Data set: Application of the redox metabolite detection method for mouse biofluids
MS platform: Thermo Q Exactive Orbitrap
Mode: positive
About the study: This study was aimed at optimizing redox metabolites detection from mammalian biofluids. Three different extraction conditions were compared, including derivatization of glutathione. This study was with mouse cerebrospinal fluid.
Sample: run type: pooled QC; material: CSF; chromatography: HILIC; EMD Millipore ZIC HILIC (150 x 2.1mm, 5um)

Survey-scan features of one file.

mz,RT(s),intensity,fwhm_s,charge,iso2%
74.096,11,4.6e7,11,1,-
74.096,15,5.3e7,27,-,-
74.080,16,1.2e5,9,-,-
130.159,19,1.8e6,12,-,-
114.091,25,7.2e5,17,-,-
74.096,28,3.0e7,9,-,-
74.098,30,2.3e5,32,-,-
130.159,33,2.1e6,12,-,-
74.096,37,2.3e7,6,1,-
74.096,40,2.4e7,6,-,-
74.096,43,2.2e7,9,1,-
130.159,43,2.1e6,11,-,-
74.094,48,1.1e5,9,-,-
114.091,58,6.3e5,12,-,-
74.096,60,1.9e7,20,1,-
130.159,60,2.8e6,32,1,-
102.128,72,9.6e5,11,-,-
74.096,78,1.5e7,66,-,-
74.098,82,1.9e5,23,-,-
102.128,85,8.3e5,18,-,-
130.159,97,1.3e6,11,-,-
74.097,104,1.6e5,9,-,-
702.212,108,9.9e4,9,1,-
371.100,111,1.1e5,14,1,-
468.974,113,2.5e5,14,1,-
447.135,113,1.2e5,8,-,-
449.348,114,5.3e6,12,1,4
421.317,114,1.7e6,14,1,-
442.037,114,8.8e5,11,1,10
474.009,114,3.3e5,11,1,12
502.040,114,2.4e5,11,1,12
446.992,114,2.3e5,9,-,-
470.068,114,1.6e5,12,1,-
393.285,116,6.9e6,12,1,3
376.259,116,2.4e6,12,1,3
459.993,116,1.7e5,11,1,-
488.024,116,1.1e5,11,-,-
114.091,117,5.7e5,44,-,-
304.175,117,5.5e5,11,1,-
428.021,117,2.8e5,11,1,-
454.958,117,1.6e5,12,-,-
332.206,117,1.5e5,9,-,-
287.148,119,9.8e4,11,-,-
237.196,120,2.3e5,90,-,-
191.164,125,1.6e6,11,1,-
115.112,125,1.3e5,11,-,-
228.195,126,5.1e5,24,-,-
236.149,126,2.0e5,9,-,-
217.107,126,1.4e5,10,-,-
177.148,126,1.1e5,17,-,-
273.253,126,9.9e4,18,-,-
113.060,128,6.5e5,11,1,20
219.122,128,3.8e5,9,-,-
214.180,128,1.3e5,30,-,-
264.180,128,1.0e5,9,-,-
102.128,129,8.2e5,86,-,-
128.953,129,3.2e5,23,-,-
248.075,129,1.9e5,9,-,-
220.133,129,1.1e5,12,-,-
238.099,131,1.4e8,12,1,32
220.088,131,5.7e5,12,1,30
240.083,131,3.0e5,9,-,-
240.085,131,2.5e5,9,-,-
613.350,131,2.3e5,12,1,22
241.094,131,1.9e5,10,-,-
365.300,131,1.7e5,13,-,-
235.090,131,1.6e5,12,-,-
163.031,131,1.4e5,18,-,-
189.046,131,1.3e5,16,-,-
252.078,131,1.0e5,10,-,-
114.091,132,6.8e5,23,-,-
239.097,132,6.4e5,13,-,-
166.042,132,1.5e5,16,-,-
125.015,134,2.7e6,12,1,29
179.062,134,1.1e6,18,1,32
238.109,134,7.5e5,12,1,22
226.180,134,6.5e5,9,1,-
216.195,134,1.0e5,9,-,-
244.190,135,4.8e5,9,1,-
249.115,135,2.8e5,13,-,-
289.248,135,1.7e5,10,-,-
251.112,135,1.0e5,12,-,-
207.057,137,3.8e6,16,1,31
432.279,137,1.4e5,10,-,-
224.083,138,2.0e7,12,1,34
222.068,138,1.7e5,12,-,-
206.073,138,1.2e5,15,-,-
254.094,140,2.0e6,18,1,34
388.253,140,2.8e5,9,-,-
174.149,140,2.1e5,14,-,-
224.072,140,1.3e5,14,-,-
230.065,141,6.9e5,9,1,-
212.164,141,1.6e5,9,-,-
74.096,143,9.0e6,23,1,-
135.101,143,3.0e6,9,1,-
218.066,143,6.4e5,9,1,-
156.138,143,5.0e5,9,1,-
152.128,143,2.9e5,9,-,-
344.227,143,2.8e5,8,1,-
89.060,143,2.7e5,9,-,-
251.084,143,2.2e5,11,-,-
117.091,143,2.0e5,11,-,-
73.065,143,1.7e5,12,-,-
251.094,143,1.6e5,11,-,-
162.076,143,1.2e5,12,-,-
130.050,143,1.1e5,11,-,-
281.134,144,1.8e5,8,-,-
325.970,144,1.1e5,6,-,-
300.201,146,2.7e5,8,-,-
535.022,146,2.5e5,8,-,-
183.077,146,2.3e5,9,-,-
283.174,146,1.8e5,8,-,-
172.133,146,1.1e5,42,-,-
239.066,147,8.2e6,8,1,-
192.159,147,3.7e6,8,1,-
239.148,147,1.2e6,8,1,-
238.083,147,8.0e5,6,1,-
235.099,147,7.7e5,11,1,29
222.097,147,3.7e5,6,-,-
149.071,147,3.4e5,8,-,-
325.102,147,3.3e5,8,1,-
195.076,147,2.5e5,6,-,-
256.175,147,2.4e5,6,-,-
284.206,147,2.2e5,6,-,-
350.107,147,2.2e5,6,-,-
185.055,147,2.0e5,8,-,-
223.052,147,1.8e5,17,-,-
203.055,147,1.8e5,9,-,-
198.149,147,1.6e5,6,-,-
265.110,147,1.1e5,11,-,-
283.030,149,4.6e5,9,-,-
242.066,149,2.6e5,8,-,-
211.045,149,1.7e5,9,-,-
244.081,149,1.2e5,11,-,-
133.076,149,9.9e4,8,-,-
242.093,150,1.6e5,15,-,-
205.041,150,1.2e5,15,-,-
177.046,153,1.5e5,15,-,-
240.078,155,8.5e6,17,1,32
74.096,155,7.4e6,12,-,-
195.123,155,2.4e6,15,1,1
195.057,155,3.7e5,15,1,31
237.105,155,2.3e5,18,-,-
114.091,156,9.0e5,23,-,-
427.959,156,1.2e5,15,-,-
221.110,158,9.1e6,20,1,5
135.101,158,7.0e5,20,-,-
212.149,158,1.5e5,14,-,-
141.066,159,2.8e5,14,-,-
167.081,161,1.1e6,14,1,3
251.094,161,4.4e5,15,1,30
199.071,161,2.3e5,15,-,-
181.026,161,2.1e5,12,-,-
169.097,162,1.7e5,14,-,-
114.091,167,6.7e5,66,-,-
229.031,167,3.0e5,17,-,-
74.096,168,8.6e6,17,-,-
268.960,168,5.1e5,41,1,-
125.071,168,2.0e5,26,-,-
514.931,168,1.2e5,32,-,-
281.222,168,1.1e5,21,-,-
127.050,170,2.0e6,12,1,-
95.024,170,1.4e5,12,-,-
251.123,170,1.4e5,21,-,-
113.034,170,1.1e5,12,-,-
151.096,171,2.5e6,14,1,-
168.123,171,6.1e5,14,1,-
170.045,171,4.6e5,17,1,-
188.055,174,3.1e5,20,-,-
171.076,176,3.0e5,14,-,-
206.066,179,1.5e5,17,-,-
415.042,182,1.2e5,21,-,-
144.982,185,9.8e5,17,1,47
166.097,185,1.7e5,18,-,-
208.154,185,1.0e5,15,-,-
102.055,186,3.5e5,14,-,-
157.061,186,3.0e5,14,1,-
256.092,186,2.6e5,15,1,-
191.066,186,1.3e5,15,-,-
253.191,188,5.2e5,20,1,-
83.060,188,1.1e5,15,-,-
504.887,188,9.9e4,18,-,-
155.081,189,6.3e5,17,1,-
477.950,191,9.7e5,24,1,18
178.122,191,1.0e5,85,-,-
74.096,192,5.8e6,55,-,-
90.055,192,1.2e5,14,-,-
123.055,194,3.3e6,14,1,1
505.981,194,1.9e5,18,1,16
482.905,194,1.4e5,30,1,-
154.050,195,1.2e5,14,-,-
153.066,197,6.4e5,17,1,-
120.065,197,1.3e5,15,-,-
472.915,198,2.2e5,18,1,12
900.857,201,2.6e5,13,1,32
234.097,201,1.1e5,25,-,-
192.086,201,1.1e5,15,-,-
474.009,203,5.1e6,16,1,12
141.066,203,1.2e5,18,-,-
878.876,204,9.1e5,15,1,34
187.071,207,1.6e5,16,-,-
300.091,209,1.5e5,12,-,-
532.015,209,1.2e5,18,-,-
868.886,209,1.0e5,9,1,-
466.907,210,1.1e6,18,1,18
135.101,210,6.3e5,370,-,-
873.921,210,2.1e5,16,1,34
449.967,210,1.8e5,19,1,-
445.977,212,3.0e7,24,1,12
450.932,212,5.8e6,18,1,11
846.904,212,6.2e5,10,1,23
139.050,212,3.1e5,21,1,-
272.060,212,2.8e5,12,-,-
392.118,212,1.9e5,21,1,-
326.124,212,1.3e5,9,-,-
836.913,212,1.0e5,12,1,-
410.940,215,3.1e5,24,1,14
121.039,216,4.3e5,19,-,-
446.010,216,1.7e5,24,-,-
446.003,216,1.5e5,21,-,-
364.087,216,1.3e5,18,-,-
239.175,218,1.4e6,19,1,-
188.055,218,1.9e5,15,-,-
347.060,218,1.4e5,21,-,-
154.061,218,1.1e5,16,-,-
185.092,219,8.5e6,19,1,1
167.081,219,6.2e5,18,1,-
149.071,222,2.1e5,16,-,-
491.982,226,2.3e5,50,-,-
95.060,226,1.0e5,15,-,-
113.071,228,2.8e6,18,1,-
127.086,228,7.1e5,16,1,-
118.122,232,2.0e5,19,-,-
114.091,234,5.5e5,12,-,-
413.982,234,3.6e5,31,-,-
74.096,235,2.9e6,9,-,-
150.112,237,3.0e5,19,1,-
171.076,237,1.0e5,26,-,-
413.968,240,1.3e5,29,-,-
417.996,240,9.9e4,21,-,-
257.076,241,5.4e6,28,1,1
378.968,241,5.2e5,29,1,-
414.005,243,5.6e7,29,1,8
809.977,243,1.3e6,31,1,23
442.036,243,8.7e5,31,1,9
213.087,243,1.4e5,32,-,-
396.979,243,1.2e5,26,-,-
114.091,244,5.5e5,4,-,-
414.028,245,2.3e5,19,-,-
343.113,245,2.1e5,29,-,-
414.042,247,1.4e5,22,-,-
230.065,248,1.4e5,22,-,-
268.103,250,8.0e5,23,1,-
172.060,250,3.0e5,22,-,-
102.128,250,2.0e5,68,-,-
337.030,254,1.1e5,31,-,-
180.086,259,1.1e6,32,-,-
398.976,259,2.8e5,16,1,15
157.097,259,1.4e5,19,-,-
418.960,260,5.7e6,60,1,7
220.118,263,2.5e6,21,1,-
814.932,263,2.2e6,60,1,22
434.934,265,6.1e5,75,1,15
157.170,265,1.5e5,43,-,-
215.102,265,1.3e5,28,-,-
139.050,268,1.4e5,21,-,-
130.050,268,1.3e5,19,-,-
114.091,269,5.6e5,40,-,-
125.071,269,1.4e5,88,-,-
143.081,270,1.1e6,15,1,-
114.066,270,5.2e5,6,-,-
334.113,270,2.2e5,18,1,-
572.488,270,1.8e5,111,-,-
450.933,270,1.7e5,38,-,-
464.373,270,1.3e5,223,-,-
837.916,270,1.3e5,58,-,-
289.055,275,6.0e5,22,1,-
217.082,275,3.6e5,21,1,-
74.096,278,2.7e6,9,-,-
297.180,279,1.9e5,25,-,-
199.071,279,1.4e5,22,-,-
129.105,284,1.2e6,7,-,-
166.086,284,1.1e6,7,-,-
188.055,284,1.5e5,21,-,-
114.066,287,1.8e6,18,-,-
114.091,287,5.5e5,46,-,-
836.914,288,3.4e5,64,-,-
431.092,288,1.2e5,33,1,-
166.086,293,2.1e6,18,1,-
120.081,293,1.2e6,21,1,-
415.098,294,5.9e5,31,1,4
175.110,294,4.1e5,19,-,-
201.087,294,3.8e5,36,1,-
437.080,296,2.6e5,31,1,-
176.113,297,5.1e6,15,-,-
129.105,297,2.5e6,19,-,-
150.076,297,1.1e5,24,-,-
158.117,299,1.9e5,22,-,-
128.101,299,1.8e5,22,-,-
137.046,300,2.5e5,6,-,-
317.097,306,1.4e5,28,-,-
130.159,308,1.0e6,18,-,-
231.097,308,9.8e4,19,-,-
148.060,311,5.7e5,63,1,-
137.046,312,1.4e6,21,1,-
284.196,317,1.5e5,108,-,-
112.050,317,1.2e5,18,-,-
139.119,321,3.1e5,6,-,-
130.159,327,1.0e6,9,-,-
173.092,327,7.5e5,21,1,-
436.341,327,1.8e5,108,-,-
111.055,327,1.6e5,23,-,-
407.269,327,1.5e5,210,-,-
129.066,330,2.2e5,21,-,-
74.096,332,2.5e6,14,-,-
144.102,335,2.7e5,21,1,-
114.091,338,5.0e5,32,-,-
132.102,339,3.2e5,26,1,-
74.096,341,2.2e6,12,-,-
440.943,345,3.5e5,85,-,-
74.096,348,2.3e6,6,-,-
76.076,348,1.2e5,20,-,-
204.123,356,6.0e5,18,1,-
137.046,356,4.4e5,24,-,-
269.088,356,1.1e5,23,-,-
173.056,356,1.1e5,38,-,-
291.069,357,1.4e5,21,-,-
106.086,357,1.1e5,20,-,-
130.159,363,2.2e6,26,1,-
92.110,363,2.4e5,23,-,-
139.119,365,1.9e6,26,-,-
118.086,365,8.1e5,18,1,-
114.091,368,5.1e5,12,-,-
165.051,368,1.5e5,27,1,16
181.028,368,1.5e5,26,-,-
367.005,371,3.1e5,9,1,-
410.969,371,1.3e5,11,-,-
388.987,371,1.2e5,9,-,-
156.072,372,3.1e6,6,-,-
150.058,372,1.5e6,6,1,5
138.049,372,9.1e5,6,-,-
245.076,372,2.2e5,8,-,-
238.099,372,2.0e5,8,-,-
219.097,372,1.8e5,8,-,-
74.096,374,2.7e6,44,-,-
271.092,374,6.1e5,8,1,-
257.076,374,2.8e5,17,1,-
242.113,374,1.5e5,11,-,-
275.087,374,1.1e5,12,-,-
188.070,375,8.0e5,15,1,-
205.097,375,7.7e5,15,1,-
133.032,375,3.5e5,11,-,-
164.092,375,1.8e5,9,-,-
155.069,375,1.6e5,11,-,-
158.068,375,1.6e5,12,-,-
109.063,375,1.2e5,11,-,-
172.060,377,1.6e5,17,-,-
192.050,378,6.8e5,45,1,11
211.069,378,2.1e5,14,-,-
189.087,380,6.7e5,12,1,-
114.091,381,5.4e5,11,-,-
130.050,381,3.4e5,17,-,-
139.050,381,3.1e5,6,-,-
102.055,381,1.9e5,23,-,-
203.102,383,6.6e5,21,-,-
190.107,383,2.9e5,149,-,-
170.970,384,4.5e5,12,-,-
233.003,386,1.2e5,15,-,-
139.050,389,8.7e5,11,1,-
112.050,395,2.1e5,20,1,-
159.076,395,1.2e5,23,-,-
141.066,395,1.1e5,21,-,-
114.091,396,5.0e5,12,-,-
244.092,396,2.5e5,23,-,-
204.087,398,1.1e5,62,-,-
229.154,404,2.5e5,18,1,-
174.998,407,4.3e5,24,1,-
451.006,407,1.8e5,23,1,-
185.165,407,1.2e5,30,-,-
282.119,408,1.2e5,20,-,-
217.082,414,2.5e5,17,1,-
130.159,416,9.1e5,18,-,-
74.096,417,2.7e6,44,-,-
114.091,419,4.9e5,17,-,-
130.159,425,8.9e5,18,-,-
124.100,425,7.8e5,12,-,-
170.092,425,4.2e5,18,1,-
118.086,425,2.9e5,14,-,-
120.065,427,1.0e6,23,1,-
114.091,427,4.9e5,9,-,-
77.091,427,1.7e5,18,-,-
124.087,427,1.1e5,155,-,-
128.953,430,1.7e5,39,-,-
122.084,431,7.4e5,5,-,-
114.091,436,5.0e5,9,-,-
263.076,437,1.1e5,27,1,-
145.099,439,1.1e5,8,-,-
150.998,440,1.4e5,20,-,-
230.027,442,7.2e5,26,1,-
225.071,442,4.2e5,24,1,-
